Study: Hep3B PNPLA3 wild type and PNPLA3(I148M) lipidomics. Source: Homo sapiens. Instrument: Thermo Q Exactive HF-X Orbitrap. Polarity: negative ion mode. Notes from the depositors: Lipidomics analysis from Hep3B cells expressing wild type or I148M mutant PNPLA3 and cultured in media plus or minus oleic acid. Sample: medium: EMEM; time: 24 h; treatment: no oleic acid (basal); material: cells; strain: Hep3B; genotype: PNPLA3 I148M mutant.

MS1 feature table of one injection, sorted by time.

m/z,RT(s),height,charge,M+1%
214.1345,657,1.6e5,-,-
783.9083,657,1.3e5,-,-
913.5690,657,1.3e5,-,-
692.5145,657,8.0e4,-,-
772.5150,658,3.0e5,-,-
847.5379,658,2.1e5,-,-
1479.1084,658,1.6e5,-,-
1583.1059,658,1.2e5,-,-
302.8282,658,1.2e5,-,-
776.1677,659,2.9e5,-,-
662.4767,659,2.4e5,1,57
249.9780,659,1.2e5,-,-
788.9339,659,1.1e5,-,-
714.5611,659,1.0e5,-,-
793.5346,660,1.8e5,-,-
1579.0600,660,1.3e5,-,-
782.1069,660,1.2e5,-,-
481.4627,661,1.2e5,-,-
776.1248,661,2.8e5,1,47
1642.0975,661,2.8e5,-,-
1570.0830,661,2.1e5,1,147
1576.0758,661,1.9e5,1,92
1546.0853,661,1.8e5,-,-
777.1655,662,1.4e5,-,-
760.5137,662,1.2e5,-,-
771.2679,663,1.6e5,-,-
956.5200,665,2.6e5,-,-
819.6792,665,2.3e5,-,-
841.5773,665,2.1e5,-,-
826.6785,665,1.9e5,-,-
1626.0917,665,1.9e5,-,-
206.6453,665,1.7e5,-,-
206.8957,666,1.3e5,-,-
843.5504,666,1.3e5,-,-
206.8911,666,1.2e5,-,-
776.4376,667,2.5e5,-,-
206.6399,668,2.3e5,-,-
782.5329,668,2.2e5,-,-
957.5209,668,2.1e5,-,-
816.5306,668,1.9e5,-,-
1627.0953,668,1.7e5,-,-
827.9962,668,1.5e5,-,-
836.5815,668,1.1e5,-,-
1576.0824,668,1.3e5,-,-
761.5319,669,2.9e5,-,-
826.1118,669,2.6e5,-,-
912.5219,669,2.3e5,-,-
921.5668,669,2.2e5,-,-
467.4466,669,1.0e5,-,-
777.1491,670,1.7e5,-,-
1594.0971,670,1.6e5,-,-
439.4156,670,1.4e5,-,-
860.5451,671,2.6e5,-,-
1420.0389,671,1.9e5,1,120
1636.1435,672,2.1e5,-,-
823.5495,672,1.1e5,-,-
685.4824,673,1.4e5,-,-
248.9729,673,1.1e5,-,-
782.4958,674,3.1e5,-,-
1566.0712,674,3.0e5,1,102
1593.0926,674,1.9e5,-,-
793.5597,674,1.6e5,-,-
1446.0526,674,1.6e5,1,98
1616.0876,674,1.5e5,-,-
1574.0390,675,2.5e5,-,-
715.4747,675,1.9e5,-,-
732.6962,676,2.8e5,-,-
744.3899,676,2.4e5,-,-
1454.0222,676,1.9e5,1,107
715.5484,676,1.7e5,-,-
689.5601,677,3.0e5,-,-
868.4656,677,2.4e5,-,-
874.4843,677,1.5e5,-,-
214.1343,679,1.2e5,-,-
744.5447,680,1.7e5,-,-
325.1840,680,1.6e5,-,-
747.6133,681,2.4e5,-,-
770.7234,681,1.9e5,-,-
200.6449,681,1.6e5,-,-
821.5338,681,2.1e5,-,-
425.3998,681,1.8e5,-,-
826.6067,681,1.6e5,-,-
473.2821,681,1.6e5,-,-
221.6381,682,2.3e5,-,-
302.8317,682,2.0e5,-,-
877.9213,683,3.1e5,-,-
893.2786,683,3.1e5,-,-
1635.0748,683,2.9e5,-,-
764.9071,683,2.6e5,-,-
1668.1147,683,2.6e5,1,157
221.6441,683,2.1e5,-,-
802.9690,683,1.9e5,-,-
302.8281,683,1.8e5,-,-
1562.1277,684,3.1e5,-,-
1015.5070,684,3.0e5,-,-
895.4841,684,2.4e5,-,-
894.4814,684,2.2e5,-,-
200.6401,684,1.8e5,-,-
802.9900,685,2.1e5,-,-
872.5539,686,2.3e5,-,-
701.5837,686,2.1e5,-,-
226.9780,686,1.9e5,-,-
1587.1392,687,2.7e5,-,-
1299.7756,687,2.1e5,-,-
815.5062,687,1.4e5,-,-
1505.0737,688,9.5e4,-,-
244.9852,688,1.5e5,-,-
834.5689,688,8.8e4,-,-
876.5764,689,1.2e5,-,-
411.3842,689,1.1e5,-,-
933.5214,689,1.0e5,-,-
1586.1363,690,3.0e5,-,-
1588.1404,690,1.6e5,-,-
300.0964,690,6.7e4,-,-
858.5267,691,1.3e5,-,-
1566.0706,691,8.4e4,-,-
828.1327,691,7.4e4,-,-
1472.0687,692,3.1e5,1,75
851.5639,692,1.7e5,-,-
938.5347,692,1.5e5,-,-
1612.1500,692,1.3e5,-,-
1499.0870,693,2.6e5,1,48
844.4656,693,1.8e5,-,-
850.4834,693,1.3e5,-,-
249.9635,693,7.2e4,-,-
727.6027,693,5.6e4,-,-
311.1685,694,1.8e5,-,-
1446.0497,694,1.2e5,-,-
1456.0342,694,1.1e5,1,70
1592.0837,694,1.1e5,-,-
1594.1018,695,1.6e5,1,70
735.5819,695,1.4e5,-,-
719.5857,695,8.0e4,-,-
673.4808,695,7.2e4,-,-
743.6324,695,6.9e4,-,-
594.5105,695,6.5e4,-,-
878.5157,696,2.6e5,-,-
860.5839,696,9.0e4,-,-
810.0989,696,7.0e4,-,-
871.4839,696,6.6e4,-,-
1622.0654,696,5.4e4,-,-
407.1686,696,4.7e4,-,-
271.2281,696,4.4e4,-,-
1568.0885,696,2.2e5,1,81
1552.0565,696,1.7e5,1,131
299.9189,696,1.1e5,-,-
484.9998,696,7.5e4,-,-
895.4863,696,6.9e4,-,-
876.4988,697,1.6e5,1,54
900.4985,697,1.3e5,1,60
727.6472,697,1.3e5,-,-
740.1468,697,1.1e5,-,-
770.5685,697,9.5e4,-,-
226.9782,697,9.3e4,-,-
900.5695,697,8.1e4,-,-
812.5811,697,7.6e4,-,-
297.1622,697,7.4e4,-,-
1502.0424,697,6.4e4,-,-
202.6325,697,6.2e4,-,-
233.9302,697,5.5e4,-,-
239.0921,698,6.0e4,-,-
870.4819,699,1.6e5,-,-
481.3322,699,1.5e5,-,-
890.5914,699,1.4e5,1,67
1482.0528,699,1.1e5,1,116
854.5143,699,9.2e4,-,-
740.8848,699,8.8e4,-,-
1542.0681,699,8.6e4,-,-
220.8771,699,7.4e4,-,-
339.1996,699,7.4e4,-,-
858.5252,700,2.0e5,1,67
899.5650,700,1.9e5,-,-
723.4979,700,8.5e4,-,-
814.5007,701,8.2e4,-,-
702.5881,701,6.6e4,-,-
294.1793,701,6.6e4,-,-
215.1284,701,5.4e4,-,-
474.2857,701,5.4e4,-,-
904.5304,702,5.5e4,-,-
1563.1306,703,1.2e5,1,68
1517.1402,703,8.7e4,-,-
509.4942,703,6.0e4,-,-
959.5371,703,5.6e4,-,-
734.5349,704,1.3e5,-,-
705.5276,704,9.7e4,-,-
1589.1469,704,8.3e4,-,-
1555.1633,705,1.3e5,1,90
1529.1442,705,9.6e4,1,76
758.5786,705,8.8e4,-,-
1522.0995,705,8.8e4,-,-
1493.1294,705,6.7e4,-,-
797.1951,706,1.5e5,1,47
804.2073,706,1.3e5,-,-
1550.2117,707,2.6e5,1,69
927.5619,707,1.8e5,1,49
933.5790,707,1.7e5,-,-
798.0039,707,1.1e5,-,-
791.0807,707,1.0e5,-,-
821.6690,707,6.5e4,-,-
787.5717,708,1.3e5,-,-
1571.1039,708,9.2e4,-,-
722.5135,708,7.3e4,-,-
930.6216,708,6.6e4,-,-
1612.1519,709,2.2e5,1,68
926.5361,709,1.2e5,-,-
795.5906,709,1.2e5,-,-
1539.1306,709,1.1e5,-,-
1606.1818,709,8.8e4,-,-
302.8312,709,7.4e4,-,-
790.5947,710,2.4e5,-,-
790.6469,710,2.0e5,-,-
214.3946,710,1.9e5,-,-
964.5514,710,1.2e5,1,66
294.1792,710,8.5e4,-,-
1636.1481,711,7.8e4,1,100
862.5964,711,7.0e4,-,-
676.4920,711,6.6e4,-,-
899.5662,711,2.8e5,1,49
582.5100,711,2.3e5,1,51
790.1546,711,1.1e5,-,-
920.5175,711,1.1e5,-,-
828.1335,711,9.8e4,-,-
207.1490,711,7.9e4,-,-
732.5450,711,7.7e4,-,-
1611.1400,711,7.2e4,-,-
784.1239,711,7.1e4,-,-
797.1163,711,5.3e4,-,-
1574.1314,712,2.7e5,1,91
920.5642,712,2.0e5,1,58
1599.1394,712,8.3e4,-,-
790.9728,712,8.2e4,-,-
207.1441,712,7.5e4,-,-
828.4859,713,1.8e5,-,-
1600.1487,713,1.5e5,1,93
958.5339,713,1.3e5,-,-
1101.2712,713,1.3e5,-,-
1537.1154,713,1.1e5,-,-
1099.2719,713,1.0e5,-,-
905.6106,713,1.0e5,-,-
484.9994,713,7.4e4,-,-
1607.1937,713,6.8e4,-,-
807.5534,713,6.3e4,-,-
702.5863,713,6.1e4,-,-
313.2382,713,5.4e4,-,-
730.5793,713,5.0e4,-,-
731.5416,714,2.7e5,-,-
1494.1304,714,6.5e4,-,-
708.5457,715,2.4e5,-,-
214.3978,715,1.7e5,-,-
1598.1358,715,1.0e5,-,-
1639.1709,715,1.0e5,-,-
1524.1018,715,8.8e4,1,104
875.5657,716,3.2e5,1,44
884.5645,716,2.2e5,-,-
1100.2722,716,1.3e5,-,-
757.5568,717,9.2e4,-,-
741.4876,717,7.3e4,-,-
922.5784,717,2.5e5,1,62
1536.1120,717,1.5e5,-,-
1538.1175,717,9.7e4,-,-
1486.0852,717,9.2e4,-,-
1518.1342,717,8.7e4,-,-
297.1620,717,6.4e4,-,-
870.4829,717,5.7e4,-,-
1510.0842,718,2.0e5,1,116
1549.1107,718,2.0e5,1,79
900.4981,718,1.7e5,1,70
770.7198,718,1.4e5,-,-
937.5821,718,1.4e5,-,-
764.9194,718,1.3e5,-,-
736.5510,718,1.0e5,-,-
770.4955,718,9.7e4,-,-
852.6248,718,8.3e4,-,-
727.6011,718,6.9e4,-,-
1523.0954,718,6.0e4,-,-
810.5669,719,2.9e5,1,58
1530.0526,719,2.2e5,1,65
894.4821,719,2.2e5,1,40
756.5545,719,1.8e5,-,-
1633.1244,719,7.5e4,-,-
474.2857,719,5.6e4,-,-
764.1467,720,1.1e5,-,-
798.5269,720,1.1e5,-,-
1517.1320,720,9.2e4,-,-
1653.0946,720,8.2e4,1,120
297.1529,720,7.1e4,-,-
227.0922,720,4.4e4,-,-
979.5547,721,8.7e4,-,-
878.5138,721,8.3e4,-,-
499.4355,721,5.7e4,-,-
233.9300,721,4.2e4,-,-
841.6241,722,5.6e4,-,-
672.4973,723,1.7e5,-,-
236.1050,723,9.9e4,-,-
482.3358,723,7.5e4,-,-
397.3685,723,6.1e4,-,-
862.5972,723,5.7e4,-,-
836.5827,723,2.0e5,-,-
440.4190,723,8.3e4,-,-
1539.1182,723,8.2e4,-,-
926.5344,723,7.9e4,-,-
896.4952,723,7.4e4,-,-
239.0922,723,5.8e4,-,-
760.5498,724,1.4e5,-,-
908.5635,724,1.1e5,-,-
1513.0995,724,1.0e5,-,-
280.9830,724,6.9e4,-,-
858.4831,724,6.6e4,-,-
236.9295,724,4.2e4,-,-
407.1687,724,4.0e4,-,-
796.5113,725,2.6e5,1,47
211.0971,725,4.6e4,-,-
848.5444,726,1.5e5,-,-
837.5859,726,1.3e5,-,-
964.5504,726,9.1e4,-,-
566.5157,726,7.8e4,-,-
699.5177,726,6.9e4,-,-
468.4498,726,6.6e4,-,-
774.6388,726,5.2e4,-,-
749.5678,726,3.8e4,-,-
825.6343,727,2.9e5,-,-
743.5947,727,9.7e4,-,-
578.4346,727,7.7e4,-,-
697.4904,727,7.7e4,-,-
226.9655,727,7.0e4,-,-
939.5974,727,6.8e4,-,-
462.3223,727,4.7e4,-,-
409.3110,727,4.2e4,-,-
868.5986,728,1.3e5,-,-
753.5685,728,7.1e4,-,-
621.5213,728,7.0e4,-,-
582.2599,728,6.9e4,-,-
871.5508,728,6.4e4,-,-
650.8028,728,4.7e4,-,-
302.8255,728,3.5e4,-,-
882.4827,729,1.2e5,1,46
816.5103,729,8.3e4,-,-
1290.0359,729,7.9e4,1,75
344.9790,729,7.5e4,-,-
859.5899,729,5.9e4,-,-
748.6124,729,5.2e4,-,-
269.2123,729,3.9e4,-,-
861.5506,730,3.1e5,-,-
668.5473,730,3.0e5,1,48
888.4983,730,1.5e5,-,-
696.4883,730,1.4e5,-,-
846.5269,730,1.3e5,-,-
582.7671,730,9.9e4,-,-
1499.0826,730,5.7e4,-,-
866.5114,730,5.5e4,-,-
934.5812,730,5.3e4,-,-
536.4812,730,5.2e4,-,-
681.6149,730,4.6e4,-,-
302.8336,730,3.6e4,-,-
453.4312,730,1.8e5,1,40
467.4466,730,1.4e5,-,-
737.6778,730,1.2e5,1,39
715.6123,730,9.3e4,-,-
816.5187,730,8.0e4,-,-
651.4684,730,6.4e4,-,-
426.4034,730,5.8e4,-,-
227.0921,730,5.6e4,-,-
1506.0524,730,5.2e4,-,-
313.2383,730,4.9e4,-,-
482.4659,730,4.9e4,-,-
743.6321,730,4.8e4,-,-
295.2277,730,4.0e4,-,-
762.6001,731,2.2e5,-,-
735.5195,731,1.8e5,1,63
570.5099,731,1.8e5,1,34
735.5814,731,1.7e5,1,64
339.1997,731,9.8e4,-,-
210.9686,731,3.7e4,-,-
242.9432,732,1.8e5,-,-
1122.7160,732,1.4e5,1,85
719.5863,732,7.4e4,1,66
297.2433,732,5.7e4,-,-
842.5169,732,4.6e4,-,-
896.4985,733,1.3e5,-,-
638.4981,733,1.0e5,-,-
805.6658,733,9.9e4,-,-
214.3962,733,9.7e4,-,-
527.4667,733,7.6e4,-,-
221.1543,733,7.5e4,-,-
207.0882,733,7.2e4,-,-
248.9528,733,5.6e4,-,-
877.5751,733,5.5e4,-,-
229.1077,733,4.3e4,-,-
484.4448,733,3.8e4,-,-
595.3255,733,3.4e4,-,-
880.5326,734,2.1e5,1,47
763.6011,734,2.1e5,-,-
742.6323,734,8.5e4,-,-
964.4853,734,6.2e4,1,59
968.5569,734,5.1e4,-,-
596.5257,734,4.9e4,-,-
967.5527,734,4.6e4,-,-
228.9054,734,4.3e4,-,-
717.6127,734,3.9e4,-,-
862.6003,734,3.8e4,-,-
